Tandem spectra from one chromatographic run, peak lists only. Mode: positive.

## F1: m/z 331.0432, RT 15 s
strong (>30%): 96.9218 287.0551 243.0654 225.0546 80.9480 82.9451 56.9653 269.0440 305.0660 199.0753
medium (5-30%): 98.9191 211.1052 164.0232 217.0864 261.0771 211.0687 142.0176 231.0649 125.1078 72.9599 144.0340
weak (<5%): 162.0436

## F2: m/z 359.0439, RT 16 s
strong (>30%): 359.0439 269.0482
medium (5-30%): 199.9905 287.0587 301.0379 204.0243 132.0030 62.9821 257.0483 255.0327
weak (<5%): 315.0533 138.0526 134.0187 146.0189 96.9218 160.0346 226.0065 189.0605 243.0315 283.0271 270.0509 313.0387

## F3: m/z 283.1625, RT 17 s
strong (>30%): 166.0839 140.0682
medium (5-30%): 283.1625
weak (<5%): 167.0873 74.0967 96.9219 150.0775 141.0714 98.9190

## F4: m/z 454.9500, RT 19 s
strong (>30%): 396.9913 80.9480 418.9813
medium (5-30%): 96.9217 454.9499
weak (<5%): 397.9929 164.9306 381.0255 280.9615 118.0863 98.9182 162.0499 218.2224 444.7482 329.6768 327.0872 68.9282

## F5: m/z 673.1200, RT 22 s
strong (>30%): 337.0620 315.0797 381.0257
medium (5-30%): 204.0245 199.9907
weak (<5%): 203.0777 359.0433 316.0834 233.0524 132.0033 338.0657 279.0560 175.0458 367.4145 86.0473 91.9609

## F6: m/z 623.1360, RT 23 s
strong (>30%): 331.0448 287.0547
medium (5-30%): 243.0652 225.0547 305.0654 269.0443 349.0559
weak (<5%): 199.0754 261.0756 332.0472 56.9653 217.0860 231.0648 288.0585 201.0555 251.0340 125.1073 245.0454 164.0232 200.0227 181.0642 213.0545

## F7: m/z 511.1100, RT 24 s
strong (>30%): 331.0448 287.0535
medium (5-30%): 225.0547 243.0646 305.0649 269.0444 349.0559
weak (<5%): 153.8629 217.0848 78.8902

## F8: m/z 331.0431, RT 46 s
strong (>30%): 287.0551 243.0650 225.0546 331.0470 56.9653 269.0438
medium (5-30%): 305.0656 199.0755 217.0865 261.0759 125.1073 164.0229 172.0285 142.0177 200.0229 288.0576 251.0339 201.0547 182.0340
weak (<5%): 144.0333 231.0654 213.0558

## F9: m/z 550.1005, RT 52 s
strong (>30%): 188.0705
medium (5-30%): 205.0961 146.0604 189.0726
weak (<5%): 302.0195 174.8926 342.3481 112.0990 199.8004 205.0804 119.1411 70.8993

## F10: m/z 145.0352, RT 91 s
strong (>30%): 122.0192 84.9598
medium (5-30%): 102.9701 97.0075 118.0651
weak (<5%): 120.9810 78.9973 104.0085

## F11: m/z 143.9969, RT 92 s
strong (>30%): 84.9598
medium (5-30%): 120.0236 102.9702 122.0193 120.9809 97.0077
weak (<5%): 56.9654 138.9916 102.0133

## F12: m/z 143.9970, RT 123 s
strong (>30%): 84.9598 120.0236 122.0192
medium (5-30%): 102.9703 97.0076 120.9808
weak (<5%): 56.9652 102.0131 78.9971 138.9910 121.9663

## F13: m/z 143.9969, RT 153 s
strong (>30%): 84.9598 120.0236 122.0192
medium (5-30%): 102.9702 97.0076 120.9807
weak (<5%): 56.9653 78.9973 102.0127 134.0125

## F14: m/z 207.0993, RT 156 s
strong (>30%): 207.0989 84.9598 143.9970
medium (5-30%): 102.9702 149.0594 125.9862
weak (<5%): 120.9805 167.9456 81.9209

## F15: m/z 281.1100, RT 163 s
strong (>30%): 60.0812 222.0314 180.0210
medium (5-30%): 223.0359
weak (<5%): 82.9450 143.0730 164.0440 276.2451 221.9064 104.0020 71.0455

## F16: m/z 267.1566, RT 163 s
strong (>30%): 267.1562 225.9684
medium (5-30%): 117.0573 143.0727
weak (<5%): 224.9742 91.9135 66.9475

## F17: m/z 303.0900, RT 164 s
strong (>30%): 244.0134 216.0186 303.0861
medium (5-30%): 112.0993 256.1152 217.0232 70.0652
weak (<5%): 243.1143 111.9199 68.0355

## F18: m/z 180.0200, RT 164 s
strong (>30%): 56.9653 116.0017 134.0123 97.9913
medium (5-30%): 116.9717 105.0335 113.9635 155.9751 156.9697
weak (<5%): 72.9373 152.0244 180.0216 140.0678 145.8239 72.0120 176.1842 107.0786

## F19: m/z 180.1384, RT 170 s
strong (>30%): 180.1379 56.9653
medium (5-30%): 116.0020 134.0125 97.9912 116.9719 166.0776
weak (<5%): 165.0696 123.0674 140.0685 161.0959 155.9753 113.9640 139.9879 164.8406 103.9318

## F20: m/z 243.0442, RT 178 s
strong (>30%): 197.0121 215.0225
medium (5-30%): 179.0011
weak (<5%): 220.0288 212.9530 128.1620 91.9099 56.9652 96.1263 51.9810

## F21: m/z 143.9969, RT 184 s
strong (>30%): 84.9598 122.0192 120.0235
medium (5-30%): 102.9702 97.0075 103.0541 120.9807
weak (<5%): 78.9973 79.0181 56.9652 88.0229 134.0121 102.0127 60.9580 71.9521 125.0956 104.0085

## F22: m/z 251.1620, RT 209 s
strong (>30%): 251.1616
weak (<5%): 85.1223 238.8891 78.0001 81.1044 66.0875 51.8993 51.8965

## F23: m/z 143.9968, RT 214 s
strong (>30%): 84.9597 122.0191 120.0236
medium (5-30%): 102.9702 97.0075 120.9807
weak (<5%): 79.0182 88.0231 102.0131 56.9652 134.0118 121.9662 125.9857 71.9520 70.0127

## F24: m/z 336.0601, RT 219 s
strong (>30%): 336.0639
medium (5-30%): 304.1894 152.8490 75.9088

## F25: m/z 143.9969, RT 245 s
strong (>30%): 84.9598 122.0191 120.0236
medium (5-30%): 102.9701 79.0179 97.0077 120.9808 88.0233
weak (<5%): 56.9652 121.9661 60.9581 134.0123 102.0133 70.0128 138.9916 78.9975 71.9520

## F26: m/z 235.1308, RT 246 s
strong (>30%): 235.1306
medium (5-30%): 102.0549
weak (<5%): 176.3416 78.3767 92.5590 64.8039 64.8287 58.4740

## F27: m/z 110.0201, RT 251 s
strong (>30%): 87.0041
medium (5-30%): 96.0093 67.0545 77.9990
weak (<5%): 81.0699 83.0605 69.0449 70.0402 72.9375 90.9477 105.0032 55.0546 56.8965

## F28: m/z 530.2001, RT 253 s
strong (>30%): 443.1417 172.9424 425.1327 195.9585
medium (5-30%): 190.9534 363.1829 213.9698 407.1186 154.9314 91.9124 282.7960 520.5786 189.0512 111.1528

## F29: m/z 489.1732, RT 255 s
strong (>30%): 443.1412 425.1306
medium (5-30%): 172.9427 190.9533 195.9588 444.1468 407.1223 345.1736 363.1870 373.0269 107.1400
weak (<5%): 68.9247 64.9845 68.0407

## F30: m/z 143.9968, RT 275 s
strong (>30%): 84.9598 122.0192 120.0236
medium (5-30%): 79.0180 102.9703 121.9661 88.0233 97.0075 120.9806 56.9652 60.9581
weak (<5%): 62.9294 98.0960 120.9645 85.0286 70.0129 71.9522 91.9132 143.9957 97.0283 134.0118 89.0214

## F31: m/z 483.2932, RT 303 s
strong (>30%): 483.2934
medium (5-30%): 101.0597 309.2544 303.3575 203.8900 119.9230 67.9425

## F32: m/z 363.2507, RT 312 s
strong (>30%): 363.2512
medium (5-30%): 330.3125 281.0457 235.2631 67.0372 70.9153 78.9412 55.9789

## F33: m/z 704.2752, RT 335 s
strong (>30%): 299.1386
medium (5-30%): 418.1429 287.1387 523.8311 365.0192
weak (<5%): 490.2688 273.1218 212.0097 336.7621 234.1105 98.1198 67.8796

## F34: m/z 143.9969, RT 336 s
strong (>30%): 84.9598 121.9661 122.0192 79.0181 88.0232
medium (5-30%): 120.0237 102.9702 62.9295 120.9648 120.9808 56.9653 97.0077 60.9583 103.9557
weak (<5%): 103.0545 70.0128 61.9283 116.0018

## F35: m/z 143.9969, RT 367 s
strong (>30%): 121.9662 79.0181 84.9598 88.0232 122.0194
medium (5-30%): 102.9703 62.9294 120.9648 56.9652 70.0128 120.0235 97.0077 103.9555
weak (<5%): 120.9806 97.0289 104.0680 60.9580 55.0549 114.9324 71.9520

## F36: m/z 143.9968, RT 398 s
strong (>30%): 79.0180 121.9661 88.0231 84.9598
medium (5-30%): 122.0192 102.9702 56.9652 62.9294 120.0237 70.0127 103.9555
weak (<5%): 120.9648 120.9807 97.0285 137.9537 61.9282 97.0078 60.9580 88.1223 71.9776

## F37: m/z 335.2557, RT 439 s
strong (>30%): 335.2574
medium (5-30%): 95.0854 81.0699 67.0547 308.2889 135.1159 109.1012 97.0643 69.0706 232.9014 139.0368 97.0706 262.0923 148.9846 200.9022 103.0944

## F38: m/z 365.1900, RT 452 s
strong (>30%): 301.1457 319.1567
medium (5-30%): 281.1198 299.1301 279.1050 302.1489 320.1595 283.1357 337.1662 324.1627 342.1736 297.1151 72.9375
weak (<5%): 90.9477 81.0700 322.1429 97.0646 323.1974 271.0988 347.2948 109.1006 282.1239

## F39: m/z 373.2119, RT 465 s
strong (>30%): 373.2111
weak (<5%): 91.9127 353.2482 356.1943 212.9400 160.9617 154.0645

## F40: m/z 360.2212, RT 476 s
strong (>30%): 337.2049 319.1938
medium (5-30%): 341.2107 342.2167 91.9120 210.9246 191.0612
weak (<5%): 227.9030 316.0414 130.8333 111.9527

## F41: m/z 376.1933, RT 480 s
strong (>30%): 335.1670
medium (5-30%): 353.1787 333.1519 336.1694 357.8555 265.9467 69.0698 85.9913 238.0426 266.1140 175.0736
weak (<5%): 161.0004 105.1380

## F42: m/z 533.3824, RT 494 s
strong (>30%): 253.1416 255.1567
medium (5-30%): 533.3818 469.0771 223.1868 173.0112 128.0549 80.9481 222.7966 187.1820 206.0643

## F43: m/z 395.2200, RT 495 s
strong (>30%): 331.1777 189.0054 174.9899 173.0108 349.1884 177.0055 158.9950 116.9719
medium (5-30%): 313.1673 203.0207 330.1815 145.0160 185.0108 187.0261 191.0209 116.9844 209.0833 181.0520 170.9948 199.0264 195.0679 157.0157

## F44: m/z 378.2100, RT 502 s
strong (>30%): 337.1822 355.1931 335.1664
medium (5-30%): 333.1501 356.1982 353.1779 338.1847
weak (<5%): 72.9374 90.9474 378.2080 336.1723 255.0678 331.1341 140.9994 257.0817 81.0702 243.0681 354.1916 67.0544 213.9603 376.3020 183.7980

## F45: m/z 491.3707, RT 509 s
strong (>30%): 211.1303 491.3688
medium (5-30%): 239.1623 318.3771 468.3390 156.8707
weak (<5%): 109.1416 195.9843 62.0772

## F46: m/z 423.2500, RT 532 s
strong (>30%): 359.2094 174.9898 189.0054 341.1991 173.0108 177.0055 203.0209 116.9718 158.9952 377.2217
medium (5-30%): 187.0262 116.9847 213.0426 170.9949 130.9998 185.0096 181.0519 195.0675 395.2290 199.0262 143.0004 145.0165

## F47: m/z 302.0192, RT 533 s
strong (>30%): 112.0995
medium (5-30%): 302.0208 70.0653 255.1122 90.9475 159.9702 184.8888 116.9510 174.0575 54.0326

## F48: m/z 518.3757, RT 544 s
strong (>30%): 361.1936 305.1306 417.2552
medium (5-30%): 249.0666 356.2889 473.3199 288.2230 178.8998

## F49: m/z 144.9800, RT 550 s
strong (>30%): 121.9661
medium (5-30%): 62.9295 103.9556 120.9648
weak (<5%): 144.9819 122.9642

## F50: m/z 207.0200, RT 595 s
strong (>30%): 115.9641 133.9747
medium (5-30%): 184.0016 165.9909 116.9724
weak (<5%): 156.9906 138.9801

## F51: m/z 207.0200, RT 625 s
strong (>30%): 115.9641 133.9746
medium (5-30%): 184.0016 165.9911 116.9722
weak (<5%): 156.9907 142.9748 57.9352

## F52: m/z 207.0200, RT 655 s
strong (>30%): 115.9641 133.9746
medium (5-30%): 184.0015 165.9911 116.9722
weak (<5%): 156.9906

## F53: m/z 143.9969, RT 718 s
strong (>30%): 79.0181 84.9598 121.9662 88.0233
medium (5-30%): 120.9650 122.0193 102.9703 56.9653 70.0129 62.9295 120.0236 120.9806 60.9582 116.9720 103.9557 97.0076 61.9282 119.9675
weak (<5%): 134.0124 118.9674 97.0286 90.0195

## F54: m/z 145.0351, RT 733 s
strong (>30%): 122.0191 121.9661
medium (5-30%): 84.9597 62.9294 97.0076 102.9700 103.9555
weak (<5%): 120.9806 104.0086 78.9971 145.0358

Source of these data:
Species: Homo sapiens
Mass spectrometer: Q Exactive
Method: C18 positive mode Q Exactive
Time: Visit1
Extract: methanol-water (4:1)
Sampling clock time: 17:20
Material: blood plasma
Clinical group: sleep deprivation
Project: ONR Primary - Human-Plasma
Accession: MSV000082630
